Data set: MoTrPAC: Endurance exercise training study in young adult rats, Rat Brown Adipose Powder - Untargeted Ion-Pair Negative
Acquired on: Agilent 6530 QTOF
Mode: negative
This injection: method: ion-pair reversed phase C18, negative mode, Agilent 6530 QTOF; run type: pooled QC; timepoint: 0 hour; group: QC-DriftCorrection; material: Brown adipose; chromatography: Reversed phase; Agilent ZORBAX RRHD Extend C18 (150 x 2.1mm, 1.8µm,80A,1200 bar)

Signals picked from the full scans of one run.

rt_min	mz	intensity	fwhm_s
13.36	671.039	4.6e3	49
13.36	723.041	4.3e3	60
13.36	549.019	4.2e3	24
13.36	609.033	4.2e3	42
13.36	607.033	3.9e3	51
13.36	564.030	2.5e3	44
13.36	620.040	2.4e3	6
13.37	601.028	6.0e3	38
13.37	675.035	5.9e3	51
13.37	611.030	4.7e3	52
13.37	547.021	4.2e3	24
13.37	635.025	3.7e3	34
13.37	531.016	3.3e3	19
13.37	644.039	2.8e3	34
13.37	596.033	2.6e3	41
13.37	869.063	2.3e3	41
13.37	684.046	2.2e3	18
13.37	413.004	2.2e3	28
13.39	647.037	5.0e3	34
13.39	597.031	4.8e3	6
13.39	617.027	4.2e3	37
13.39	719.045	4.0e3	24
13.39	667.035	3.9e3	35
13.39	652.037	2.8e3	15
13.39	634.031	2.6e3	52
13.39	463.007	2.5e3	15
13.41	645.031	4.8e3	59
13.41	743.041	4.8e3	50
13.41	707.037	4.6e3	53
13.41	785.048	3.8e3	49
13.41	551.017	3.6e3	29
13.41	805.047	3.6e3	28
13.41	505.012	3.5e3	24
13.41	724.045	2.8e3	32
13.41	837.051	2.6e3	55
13.41	833.051	2.5e3	42
13.41	851.055	2.3e3	57
13.41	576.028	2.2e3	9
13.42	583.029	5.4e3	52
13.42	587.021	5.2e3	40
13.42	657.035	5.0e3	55
13.42	693.037	5.0e3	49
13.42	691.036	4.8e3	55
13.42	759.042	4.4e3	42
13.42	625.034	4.4e3	37
13.42	577.026	4.2e3	50
13.42	639.034	4.2e3	36
13.42	637.031	4.1e3	18
13.42	515.014	3.6e3	23
13.42	797.050	3.6e3	34
13.42	553.022	3.5e3	15
13.42	811.053	3.4e3	43
13.42	666.042	3.1e3	32
13.42	831.051	3.0e3	50
13.42	616.035	2.9e3	46
13.42	823.053	2.8e3	16
13.42	845.050	2.7e3	33
13.42	539.020	2.7e3	6
13.44	619.025	6.4e3	44
13.44	569.024	5.7e3	47
13.44	709.037	5.1e3	44
13.44	599.022	4.6e3	51
13.44	655.035	4.2e3	39
13.44	591.019	4.0e3	26
13.44	813.052	3.1e3	49
13.44	835.048	2.9e3	17
13.44	823.044	2.7e3	34
13.44	839.052	2.6e3	48
13.46	684.239	1.1e4	6
13.46	769.217	1.0e4	5
13.46	854.195	7.3e3	5
13.46	939.172	5.9e3	5
13.46	643.034	5.0e3	50
13.46	661.034	4.8e3	37
13.46	458.239	4.5e3	6
13.46	581.024	4.4e3	56
13.46	1109.126	4.0e3	6
13.46	571.021	3.6e3	22
13.46	565.020	3.5e3	28
13.46	801.049	3.2e3	51
13.46	807.053	3.1e3	36
13.46	660.043	3.0e3	33
13.46	648.038	2.9e3	24
13.46	528.069	2.9e3	5
13.46	628.038	2.9e3	30
13.46	1194.104	2.9e3	5
13.46	449.151	2.8e3	4
13.46	598.040	2.6e3	12
13.46	455.008	2.4e3	17
13.47	669.030	5.2e3	58
13.47	892.212	5.1e3	7
13.47	701.035	4.7e3	55
13.47	751.043	4.7e3	41
13.47	1024.149	4.6e3	5
13.47	717.041	4.1e3	50
13.47	647.028	4.1e3	30
13.47	777.044	4.0e3	35
13.47	765.043	4.0e3	48
13.47	803.051	4.0e3	17
13.47	731.041	3.9e3	33
13.47	763.041	3.8e3	51
13.47	795.047	2.9e3	53
13.47	694.048	2.9e3	22
13.47	829.051	2.8e3	45
13.49	633.033	5.7e3	50
13.49	631.026	4.9e3	50
13.49	605.018	4.8e3	17
13.49	555.015	4.6e3	37
13.49	683.033	4.6e3	32
13.49	653.034	4.2e3	48
13.49	791.046	3.8e3	47
13.49	815.051	3.7e3	45
13.49	529.012	3.4e3	12
13.49	704.049	3.2e3	27
13.49	521.014	2.9e3	13
13.49	475.005	2.9e3	28
13.49	489.001	2.5e3	8
13.49	477.009	2.4e3	19
13.51	316.921	8.6e3	83
13.51	651.029	5.5e3	38
13.51	695.033	5.0e3	47
13.51	597.025	4.7e3	20
13.51	663.028	4.7e3	56
13.51	705.040	4.5e3	58
13.51	739.044	4.4e3	27
13.51	641.034	4.3e3	65
13.51	573.013	4.1e3	23
13.51	603.026	3.9e3	28
13.51	779.047	3.7e3	37
13.51	662.039	3.6e3	33
13.51	535.017	3.4e3	15
13.51	799.047	3.3e3	33
13.51	541.010	3.3e3	20
13.51	819.051	3.0e3	38
13.51	821.053	3.0e3	26
13.51	612.034	2.9e3	41
13.51	750.056	2.7e3	24
13.51	843.055	2.7e3	33
13.51	716.040	2.7e3	9
13.51	798.055	2.6e3	32
13.51	700.039	2.5e3	19
13.52	741.043	5.3e3	32
13.52	673.040	4.6e3	35
13.52	649.029	4.5e3	47
13.52	755.044	4.5e3	46
13.52	735.043	4.2e3	53
13.52	771.047	4.1e3	48
13.52	533.011	4.0e3	23
13.52	753.045	3.9e3	52
13.52	672.044	2.9e3	29
13.52	547.014	2.9e3	19
13.52	722.045	2.9e3	41
13.52	718.051	2.6e3	35
13.52	608.035	2.5e3	47
13.52	825.055	2.4e3	52
13.52	855.062	2.3e3	21
13.52	592.037	2.2e3	11
13.54	464.302	9.7e3	5
13.54	527.297	9.1e3	5
13.54	615.030	5.5e3	34
13.54	711.038	4.6e3	56
13.54	687.033	4.6e3	24
13.54	729.041	4.5e3	42
13.54	719.037	4.4e3	61
13.54	767.049	4.0e3	22
13.54	685.038	3.8e3	57
13.54	646.034	3.4e3	34
13.54	517.012	3.3e3	25
13.54	559.021	3.2e3	18
13.54	513.015	3.0e3	25
13.54	642.039	3.0e3	47
13.54	656.045	2.9e3	27
13.54	525.014	2.8e3	24
13.54	826.034	2.7e3	13
13.54	746.043	2.6e3	44
13.54	766.050	2.6e3	7
13.54	849.059	2.4e3	33
13.54	834.057	2.3e3	18
13.54	588.023	2.3e3	17
13.56	326.122	8.6e3	6
13.56	629.029	4.6e3	39
13.56	681.030	4.5e3	42
13.56	773.045	4.4e3	52
13.56	775.047	4.2e3	36
13.56	692.046	3.4e3	40
13.56	805.051	3.3e3	19
13.56	678.040	3.0e3	29
13.56	676.038	2.9e3	26
13.56	323.148	2.9e3	4
13.56	827.048	2.9e3	48
13.56	680.045	2.5e3	38
13.56	784.058	2.4e3	25
13.56	668.039	2.3e3	47
13.56	732.036	2.3e3	24
13.56	507.013	2.3e3	20
13.57	665.035	5.5e3	33
13.57	625.026	4.5e3	24
13.57	739.039	3.9e3	22
13.57	614.030	3.1e3	46
13.57	632.026	3.0e3	50
13.57	690.047	2.8e3	44
13.57	658.038	2.8e3	38
13.57	841.050	2.8e3	50
13.57	772.061	2.7e3	8
13.57	734.047	2.5e3	44
13.57	521.008	2.3e3	16
13.59	727.034	5.5e3	59
13.59	745.038	5.4e3	35
13.59	532.112	3.9e3	5
13.59	769.048	3.9e3	52
13.59	553.014	3.6e3	26
13.59	708.043	3.0e3	48
13.59	835.057	2.8e3	26
13.59	617.086	2.8e3	4
13.59	720.050	2.7e3	19
13.59	674.040	2.7e3	52
13.59	786.055	2.6e3	45
13.59	772.052	2.6e3	47
13.59	768.061	2.5e3	37
13.59	624.035	2.2e3	25
13.61	447.135	1.0e4	5
13.61	715.039	5.4e3	41
13.61	510.130	4.8e3	5
13.61	787.048	4.6e3	42
13.61	725.041	4.4e3	28
13.61	655.022	4.3e3	24
13.61	757.043	3.8e3	53
13.61	761.047	3.7e3	23
13.61	712.044	3.1e3	42
13.61	781.050	3.1e3	32
13.61	710.043	2.9e3	45
13.61	630.033	2.8e3	45
13.61	638.037	2.6e3	6
13.61	676.047	2.6e3	16
13.61	503.008	2.5e3	8
13.61	714.032	2.5e3	9
13.61	672.039	2.5e3	19
13.61	826.050	2.5e3	23
13.61	833.063	2.2e3	14
13.62	157.124	3.6e3	5
13.62	653.022	3.4e3	21
13.62	756.051	2.6e3	34
13.62	600.025	2.5e3	54
13.62	776.049	2.4e3	19
13.62	618.021	2.3e3	22
13.62	664.355	2.2e3	7
13.62	818.059	2.2e3	58
13.64	637.021	5.2e3	35
13.64	445.199	5.1e3	5
13.64	733.040	4.6e3	40
13.64	747.043	4.2e3	48
13.64	473.268	3.5e3	6
13.64	664.033	3.1e3	44
13.64	724.046	2.8e3	27
13.64	770.056	2.7e3	42
13.64	738.048	2.6e3	38
13.64	845.051	2.2e3	23
13.64	841.065	2.2e3	9
13.66	713.033	4.6e3	53
13.66	699.032	4.2e3	34
13.66	789.048	4.0e3	54
13.66	609.026	3.8e3	11
13.66	728.042	3.3e3	45
13.66	740.045	3.0e3	43
13.66	742.045	2.8e3	45
13.66	309.208	2.8e3	5
13.66	682.037	2.7e3	30
13.66	780.056	2.4e3	35
13.66	822.060	2.2e3	16
13.67	430.292	4.2e3	6
13.67	671.030	3.9e3	11
13.67	726.042	3.4e3	43
13.67	686.043	2.6e3	37
13.67	778.046	2.4e3	50
13.67	549.012	2.4e3	9
13.67	782.051	2.3e3	30
13.67	802.057	2.2e3	41
13.69	826.786	1.2e4	73
13.69	362.158	9.3e3	4
13.69	1081.719	8.8e3	18
13.69	1166.696	7.3e3	44
13.69	359.185	4.7e3	5
13.69	800.056	2.5e3	20
13.69	531.019	2.5e3	7
13.69	762.046	2.4e3	50
13.69	626.037	2.3e3	8
13.69	792.056	2.2e3	15
13.70	996.741	9.7e3	53
13.70	684.038	4.0e3	36
13.70	754.050	3.1e3	36
13.70	607.018	2.7e3	16
13.70	571.009	2.5e3	6
13.70	648.031	2.4e3	13
13.70	662.032	2.4e3	11
13.70	718.042	2.3e3	18
13.72	733.034	4.2e3	13
13.72	633.021	4.0e3	15
13.72	623.018	3.0e3	11
13.72	760.043	2.7e3	35
13.72	563.011	2.6e3	14
13.72	702.035	2.5e3	18
13.72	799.050	2.3e3	19
13.72	794.056	2.3e3	35
13.72	823.053	2.2e3	14
13.74	687.021	3.0e3	17
13.74	603.016	2.9e3	12
13.74	698.044	2.6e3	52
13.74	752.055	2.5e3	12
13.74	804.053	2.4e3	17
13.74	557.008	2.4e3	7
13.75	537.343	8.6e3	5
13.75	280.159	3.2e3	132
13.75	650.030	2.8e3	43
13.75	744.048	2.7e3	38
13.75	543.010	2.3e3	11
13.75	658.044	2.3e3	4
13.75	784.047	2.2e3	7
13.77	401.899	1.2e4	85
13.77	838.542	8.1e3	5
13.77	1020.705	7.0e3	4
13.77	525.343	4.8e3	5
13.77	515.313	4.7e3	5
13.77	782.481	3.2e3	5
13.77	790.052	2.5e3	34
13.77	666.028	2.3e3	11
13.79	231.943	6.4e3	77
13.79	141.017	4.6e3	7
13.79	796.496	4.6e3	5
13.79	621.361	3.8e3	5
13.79	779.042	2.7e3	9
13.79	601.014	2.7e3	14
13.79	352.245	2.4e3	42
13.79	571.017	2.3e3	10
13.79	738.039	2.2e3	15
13.80	255.160	5.6e3	8
13.80	323.186	4.0e3	4
13.80	712.412	2.9e3	7
13.80	716.038	2.2e3	11
13.82	868.064	4.8e3	37
13.82	725.028	3.2e3	7
13.82	694.034	2.2e3	14
13.82	391.289	2.2e3	33
13.84	964.266	3.9e3	7
13.84	731.026	2.7e3	4
13.84	744.037	2.6e3	12
13.84	613.017	2.5e3	11
13.85	988.265	3.9e3	6
13.87	496.304	7.0e3	6
13.87	693.024	2.6e3	9
13.87	567.009	2.3e3	9
13.89	492.258	3.7e3	5
13.89	407.279	3.7e3	4
13.89	551.325	2.8e3	4
13.89	514.359	2.7e3	4
13.90	475.285	4.9e3	6
13.92	1038.022	4.0e3	16
13.92	426.260	3.5e3	5
13.94	499.287	1.1e4	6
13.94	911.761	1.1e4	16
13.94	1123.005	3.9e3	31
13.94	562.278	2.9e3	4
13.97	411.249	9.1e3	5
13.97	490.238	2.8e3	4
13.97	472.257	2.8e3	24
13.99	920.240	3.9e3	6
13.99	473.221	3.4e3	18
13.99	389.308	3.1e3	16
13.99	1061.045	2.7e3	8
13.99	1109.055	2.7e3	14
13.99	1097.049	2.5e3	14
13.99	1161.053	2.4e3	15
14.00	953.041	4.3e3	34
14.00	401.337	3.8e3	8
14.00	572.310	3.5e3	12
14.00	1065.049	2.6e3	9
14.00	1125.051	2.4e3	13
14.00	1157.057	2.4e3	15
14.02	1095.044	2.7e3	14
14.02	1137.052	2.6e3	7
14.02	1021.044	2.5e3	10
14.02	1155.056	2.4e3	10
14.02	1057.038	2.4e3	7
14.02	1099.049	2.2e3	18
14.02	1069.039	2.2e3	13
14.07	826.751	1.2e4	5
14.07	316.908	7.2e3	5
14.07	497.146	3.6e3	5
14.07	1153.013	2.8e3	5
14.09	911.726	1.0e4	5
14.09	1166.647	7.6e3	5
14.09	1187.010	3.5e3	7
14.09	1149.006	3.3e3	12
14.09	1143.005	3.1e3	12
14.09	115.917	2.9e3	51
14.09	1141.008	2.7e3	6
14.10	132.919	4.9e3	42
14.10	1139.000	3.2e3	25
14.10	1101.000	3.1e3	32
14.10	1121.004	3.0e3	5
14.10	467.265	2.8e3	21
